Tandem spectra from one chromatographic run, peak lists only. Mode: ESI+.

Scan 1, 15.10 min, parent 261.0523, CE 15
62.991(22),104.118(19)
118.958(38),120.937(15)
122.955(100),124.948(24)
133.056(26),134.954(17)
135.011(18),138.952(81)
140.114(33),144.977(18)
146.990(15),162.981(75)
163.983(15),164.963(30)
176.966(17),182.987(26)
184.987(29),190.975(18)
194.156(21),202.003(22)
202.192(24),202.966(29)
219.014(32),222.042(34)
227.170(20),255.910(18)

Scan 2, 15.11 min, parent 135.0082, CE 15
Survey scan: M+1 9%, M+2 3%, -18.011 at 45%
62.014(100),104.998(48)

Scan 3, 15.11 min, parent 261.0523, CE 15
78.985(18),122.954(55)
126.091(23),135.012(57)
136.972(52),138.950(34)
139.009(25),140.945(52)
146.952(56),158.988(38)
159.044(39),161.124(43)
162.984(88),164.961(19)
176.996(29),182.989(100)
192.992(32),200.999(100)
201.993(46),201.999(14)
202.032(19),219.008(31)
220.008(25),220.015(25)
222.062(26),224.973(42)
229.100(79),245.085(26)

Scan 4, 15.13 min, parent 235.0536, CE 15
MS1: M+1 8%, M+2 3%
78.986(8),79.986(5)
113.104(12),135.009(7)
138.949(100),139.946(6)
140.952(9),140.960(6)
143.118(5),150.089(5)
156.959(22),157.955(9)
158.959(6),160.970(6)
164.964(9),166.940(8)
166.980(6),170.110(8)
174.981(6),178.889(9)
190.976(6),192.979(6)
194.902(8),194.974(13)
196.968(7),202.084(5)
219.008(8),233.150(7)

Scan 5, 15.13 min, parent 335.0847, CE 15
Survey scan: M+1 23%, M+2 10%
78.983(13),79.054(10)
81.069(14),103.021(11)
122.955(61),124.950(9)
138.949(100),139.947(24)
140.947(18),140.965(37)
146.952(10),154.959(9)
156.958(48),159.044(28)
162.986(44),164.964(28)
176.998(13),180.991(15)
190.979(31),194.973(13)
200.999(27),202.001(13)
202.976(23),219.009(43)
220.006(9),261.052(75)
262.055(17),321.141(12)

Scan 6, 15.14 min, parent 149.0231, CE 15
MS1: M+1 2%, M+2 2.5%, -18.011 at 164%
77.005(100),113.006(83)
134.000(88)

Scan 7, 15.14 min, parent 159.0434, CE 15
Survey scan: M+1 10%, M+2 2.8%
62.982(37),62.991(36)
77.001(22),78.984(16)
85.008(28),86.990(30)
101.001(10),101.005(39)
103.023(32),107.016(44)
111.024(18),113.003(100)
115.015(9),115.019(29)
116.013(19),116.997(51)
129.036(21),132.050(42)
133.006(24),133.030(17)
141.036(17),159.042(33)

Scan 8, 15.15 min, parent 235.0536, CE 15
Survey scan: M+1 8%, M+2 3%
84.080(5),104.946(12)
113.950(5),117.008(5)
120.941(14),122.955(16)
130.922(5),138.949(100)
139.948(9),140.155(5)
140.945(14),146.955(10)
156.961(15),160.039(5)
160.963(5),164.959(7)
165.965(5),166.943(6)
174.965(5),176.964(6)
178.087(7),179.119(10)
190.196(5),194.970(12)
200.998(5),203.089(6)
219.007(10),219.117(6)

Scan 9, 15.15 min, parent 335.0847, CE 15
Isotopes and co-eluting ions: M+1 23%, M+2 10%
71.070(7),78.984(10)
79.054(8),122.955(38)
131.012(10),138.949(100)
139.947(12),140.965(14)
156.960(16),158.974(8)
159.044(29),162.984(28)
164.963(10),170.991(9)
182.988(8),190.978(25)
195.973(6),200.999(11)
202.973(7),202.978(7)
219.007(34),233.239(7)
256.955(7),261.049(23)
261.056(13),262.056(10)
263.050(7),321.133(6)

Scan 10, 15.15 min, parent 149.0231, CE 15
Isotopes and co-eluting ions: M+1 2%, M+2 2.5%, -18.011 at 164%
63.027(68),77.004(69)
93.000(100),95.014(55)
119.014(76),124.010(90)
149.024(59)

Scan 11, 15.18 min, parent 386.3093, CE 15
112.101(45),113.106(53)
144.118(53),180.145(29)
202.082(96),211.082(56)
214.996(28),218.920(31)
218.946(38),238.106(28)
239.107(27),241.105(38)
258.128(33),267.019(39)
268.239(33),279.122(34)
280.960(33),281.140(35)
292.969(32),298.982(31)
314.175(29),327.146(31)
329.125(41),332.321(30)
348.220(100),352.108(30)
369.326(42),386.314(58)

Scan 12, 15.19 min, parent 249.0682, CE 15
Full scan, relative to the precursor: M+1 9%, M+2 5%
68.977(88),70.896(46)
71.887(79),79.953(61)
101.999(30),104.944(28)
122.952(55),138.837(62)
138.949(46),139.865(91)
141.119(93),158.974(25)
168.063(32),177.098(30)
182.161(27),199.170(46)
213.207(54),249.066(100)

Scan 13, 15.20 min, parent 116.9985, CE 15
62.171(33),62.946(31)
79.842(100),83.492(98)
98.987(50)

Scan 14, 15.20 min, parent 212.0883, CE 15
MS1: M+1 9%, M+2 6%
78.983(54),113.043(100)
113.107(23),119.015(31)
121.074(26),122.956(67)
124.961(26),126.100(30)
131.014(25),135.010(31)
138.111(30),138.946(48)
139.947(72),147.047(38)
152.102(25),156.957(93)
159.042(51),172.084(31)

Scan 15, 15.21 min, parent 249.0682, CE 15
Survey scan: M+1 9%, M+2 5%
86.060(35),96.066(39)
101.109(67),111.956(80)
122.956(31),138.947(61)
150.076(75),154.130(29)
156.959(51),158.973(96)
160.966(100),164.964(82)
178.982(43),180.102(35)
221.075(31),249.071(68)

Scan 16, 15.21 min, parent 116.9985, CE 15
51.342(94),82.322(100)

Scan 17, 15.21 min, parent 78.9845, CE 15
62.762(84),67.137(100)

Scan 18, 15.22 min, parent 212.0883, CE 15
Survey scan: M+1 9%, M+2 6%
70.066(88),97.072(38)
115.032(35),122.955(55)
123.008(57),125.102(48)
133.074(50),140.963(45)
143.116(38),147.043(100)
152.118(57),159.042(48)
161.041(98),176.072(43)

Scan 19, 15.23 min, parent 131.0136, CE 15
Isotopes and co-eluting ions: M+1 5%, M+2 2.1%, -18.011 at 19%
113.002(69),115.001(100)

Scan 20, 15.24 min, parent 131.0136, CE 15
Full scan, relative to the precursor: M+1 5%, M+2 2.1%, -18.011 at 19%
78.985(100),87.000(28)
87.992(39),105.141(28)
107.012(33),113.006(36)

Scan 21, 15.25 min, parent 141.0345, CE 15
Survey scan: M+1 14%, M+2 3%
53.059(28),58.994(82)
63.958(19),82.020(27)
84.958(21),94.870(17)
100.021(100),108.880(21)
111.039(26),123.095(17)
127.028(18)

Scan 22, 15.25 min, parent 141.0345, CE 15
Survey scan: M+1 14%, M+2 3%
66.552(56),75.349(59)
98.495(92),120.488(62)
134.379(100)

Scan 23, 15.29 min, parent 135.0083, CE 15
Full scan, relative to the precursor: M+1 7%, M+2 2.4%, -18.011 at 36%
78.985(100),135.007(94)

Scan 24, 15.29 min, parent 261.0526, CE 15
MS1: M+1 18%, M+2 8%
78.983(35),111.081(26)
119.959(43),122.955(100)
123.012(23),135.006(58)
145.976(25),146.956(28)
162.983(29),174.979(25)
184.988(34),227.074(25)
228.095(25)

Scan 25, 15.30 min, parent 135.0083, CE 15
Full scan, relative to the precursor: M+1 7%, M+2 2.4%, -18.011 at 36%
119.987(88),123.614(100)

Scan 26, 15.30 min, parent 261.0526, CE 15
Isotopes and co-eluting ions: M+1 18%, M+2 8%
78.983(76),81.069(34)
83.059(59),104.947(32)
121.938(29),122.955(51)
127.038(47),134.953(29)
136.969(28),138.946(41)
140.967(96),144.149(31)
145.106(53),146.955(100)
148.970(34),162.980(32)
162.985(42),164.966(28)
171.987(68),172.966(34)
180.995(22),186.009(29)
200.994(50),219.008(25)
226.106(65),256.103(50)

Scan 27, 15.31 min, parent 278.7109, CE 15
78.985(23),87.094(29)
97.076(19),111.087(19)
113.104(42),120.938(40)
122.953(17),125.103(31)
126.113(18),136.972(16)
138.948(100),140.101(30)
140.966(24),143.115(49)
145.040(28),156.145(39)
164.969(19),177.963(38)
184.073(17),194.970(33)
202.083(38),202.089(37)
222.111(17),238.104(27)
242.095(45),245.096(22)
245.127(44),266.224(18)

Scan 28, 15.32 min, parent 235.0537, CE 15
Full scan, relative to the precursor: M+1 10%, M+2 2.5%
78.983(6),79.881(8)
110.083(10),120.938(4)
125.104(6),138.880(4)
138.950(100),139.948(12)
144.930(9),156.959(58)
162.984(17),163.031(15)
164.961(6),164.968(4)
166.944(5),166.980(13)
174.968(5),190.979(5)
194.902(8),194.972(18)
195.976(11),196.940(23)
198.074(14),203.085(7)
217.043(5),220.983(5)
221.007(5),235.055(8)

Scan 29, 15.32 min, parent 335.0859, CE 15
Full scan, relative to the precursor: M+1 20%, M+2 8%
78.984(7),104.944(10)
116.997(7),122.956(19)
134.953(7),138.949(100)
139.948(10),146.954(7)
154.911(8),156.958(22)
159.041(11),159.047(13)
162.984(14),164.963(23)
166.959(8),172.969(7)
176.999(9),189.001(7)
190.979(17),194.973(13)
200.999(13),202.976(18)
205.029(6),219.007(48)
220.009(9),220.014(6)
261.055(33),262.060(10)

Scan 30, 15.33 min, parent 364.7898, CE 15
113.106(100),114.055(37)
138.949(31),140.119(21)
141.136(19),143.946(21)
151.909(19),156.145(37)
156.150(35),159.044(29)
164.962(32),180.993(29)
201.962(19),202.084(33)
220.097(35),232.984(21)
238.103(31),247.984(23)
262.063(21),279.128(44)
280.127(27),281.152(21)
282.150(23),294.715(20)
319.180(36),323.141(18)
362.180(29),364.793(47)

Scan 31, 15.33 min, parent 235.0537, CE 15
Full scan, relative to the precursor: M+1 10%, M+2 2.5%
62.992(5),78.986(25)
93.014(10),113.105(7)
116.999(6),120.940(6)
122.950(5),122.957(7)
128.147(5),135.075(6)
137.968(6),138.948(100)
138.954(19),139.950(7)
140.946(43),146.953(9)
156.957(8),156.962(6)
164.964(7),165.959(8)
166.983(7),174.986(6)
189.004(5),190.978(8)
194.970(7),202.082(7)
220.005(5),235.056(26)

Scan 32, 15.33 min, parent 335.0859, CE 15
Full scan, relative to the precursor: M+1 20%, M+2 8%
104.945(14),113.002(10)
122.955(39),123.954(15)
131.014(13),138.948(100)
139.049(10),140.954(9)
140.963(15),146.955(9)
156.958(65),159.043(38)
160.968(11),162.984(32)
164.963(39),164.981(9)
174.984(12),178.979(15)
190.976(20),194.904(13)
194.973(16),200.997(25)
202.977(22),205.027(9)
219.008(68),261.053(73)
262.056(11),321.137(14)

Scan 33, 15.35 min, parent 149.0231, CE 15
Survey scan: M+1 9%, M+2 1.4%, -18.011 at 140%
92.998(88),103.872(77)
107.014(64),125.836(100)

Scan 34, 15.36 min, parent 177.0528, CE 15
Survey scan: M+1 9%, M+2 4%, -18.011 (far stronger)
60.977(7),78.985(100)
86.989(37),93.002(8)
99.004(12),99.025(16)
103.020(25),104.132(6)
104.998(17),105.014(7)
107.014(15),113.007(6)
115.020(13),116.023(42)
116.998(23),127.996(7)
129.031(7),130.034(7)
131.012(24),131.083(18)
135.007(34),141.035(15)
143.039(10),159.044(73)
160.040(9),160.047(9)
161.044(13),171.043(7)

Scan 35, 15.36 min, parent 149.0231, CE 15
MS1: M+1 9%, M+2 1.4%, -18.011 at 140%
77.003(43),92.998(61)
93.002(100)

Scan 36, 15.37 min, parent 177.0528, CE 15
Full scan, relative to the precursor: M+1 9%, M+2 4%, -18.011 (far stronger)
62.990(36),63.071(17)
63.989(9),78.984(71)
79.985(12),80.980(10)
86.990(17),87.026(18)
93.999(10),98.975(28)
102.003(9),103.019(22)
104.999(23),106.001(9)
113.004(25),115.018(8)
115.022(7),116.999(100)
118.995(15),131.012(28)
131.050(21),133.009(9)
134.027(10),136.015(10)
141.033(8),147.042(21)
159.044(54),166.935(15)

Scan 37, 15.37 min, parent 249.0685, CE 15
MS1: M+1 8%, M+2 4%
61.002(33),66.950(98)
121.995(47),138.952(100)
140.965(33),156.958(76)
158.974(78),159.045(62)
173.070(62),178.992(53)
192.997(89),214.873(40)
233.023(40),249.066(69)

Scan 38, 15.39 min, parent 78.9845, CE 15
51.782(100)

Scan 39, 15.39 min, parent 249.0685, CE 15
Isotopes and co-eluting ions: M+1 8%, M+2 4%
92.919(44),108.994(85)
114.107(55),119.015(87)
135.955(100),142.963(77)
144.124(36),147.159(87)
156.146(54),192.993(82)
193.137(56),202.084(90)
231.057(46)

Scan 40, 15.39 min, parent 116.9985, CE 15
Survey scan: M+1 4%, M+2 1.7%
116.999(100)

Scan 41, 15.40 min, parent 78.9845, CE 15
54.385(100)

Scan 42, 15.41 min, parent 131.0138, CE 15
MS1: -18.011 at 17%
53.043(65),85.011(61)
105.000(100),131.015(77)

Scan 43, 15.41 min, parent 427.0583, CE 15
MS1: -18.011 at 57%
70.065(15),78.985(13)
113.104(52),143.114(30)
151.106(12),156.145(16)
158.973(24),162.945(18)
163.933(28),173.173(28)
199.018(23),199.911(24)
202.087(31),218.937(24)
233.006(15),260.985(43)
261.985(14),281.141(13)
281.151(18),296.760(13)
300.996(13),307.155(18)
324.886(17),342.154(20)
364.391(20),370.953(18)
391.042(100),392.048(21)

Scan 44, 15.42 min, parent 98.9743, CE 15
70.597(100)

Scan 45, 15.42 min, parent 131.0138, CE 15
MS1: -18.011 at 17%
77.005(68),78.985(55)
104.998(100),113.002(33)

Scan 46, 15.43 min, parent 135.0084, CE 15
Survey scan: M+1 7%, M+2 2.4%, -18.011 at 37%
57.011(46),74.018(25)
78.890(57),78.987(27)
94.864(32),100.990(21)
104.998(45),110.959(57)
113.955(97),114.863(68)
118.948(23),135.005(100)

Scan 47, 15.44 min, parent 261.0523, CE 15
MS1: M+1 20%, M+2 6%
78.985(44),97.075(27)
104.946(40),122.955(19)
129.034(38),136.967(19)
138.931(31),138.948(29)
140.964(21),144.927(18)
146.955(65),146.988(53)
156.961(100),159.045(42)
161.958(22),165.875(23)
171.979(77),174.971(19)
174.985(26),181.941(22)
200.902(24),220.014(33)
222.284(28),227.076(31)
229.080(26),244.994(26)

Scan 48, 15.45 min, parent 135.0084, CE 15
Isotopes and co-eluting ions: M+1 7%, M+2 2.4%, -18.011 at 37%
62.989(35),62.992(25)
77.006(48),78.984(100)
135.007(66),135.012(50)

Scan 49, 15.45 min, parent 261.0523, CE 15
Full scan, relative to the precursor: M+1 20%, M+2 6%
78.981(29),79.055(42)
104.941(27),122.954(100)
138.951(40),139.948(48)
143.078(40),146.987(56)
161.105(35),176.966(38)
182.990(50),188.998(48)
194.822(58),201.000(46)
202.086(40),210.992(31)
219.006(79),220.031(35)

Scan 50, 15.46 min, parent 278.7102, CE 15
99.093(51),104.943(30)
109.074(35),111.090(25)
113.115(20),116.931(42)
122.951(24),125.107(17)
138.948(100),138.954(37)
138.972(15),140.945(19)
141.969(26),143.115(20)
144.117(44),148.970(17)
156.957(14),156.962(18)
158.060(19),158.973(15)
189.004(26),190.000(24)
191.975(15),201.038(38)
202.085(28),216.213(17)
219.008(15),240.207(26)

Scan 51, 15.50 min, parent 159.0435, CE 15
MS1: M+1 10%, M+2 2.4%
62.990(52),77.006(48)
80.979(75),86.990(31)
99.028(73),102.037(27)
113.003(25),116.999(100)
127.017(19),130.005(40)
159.045(31)

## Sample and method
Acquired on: Waters SYNAPT G2-S
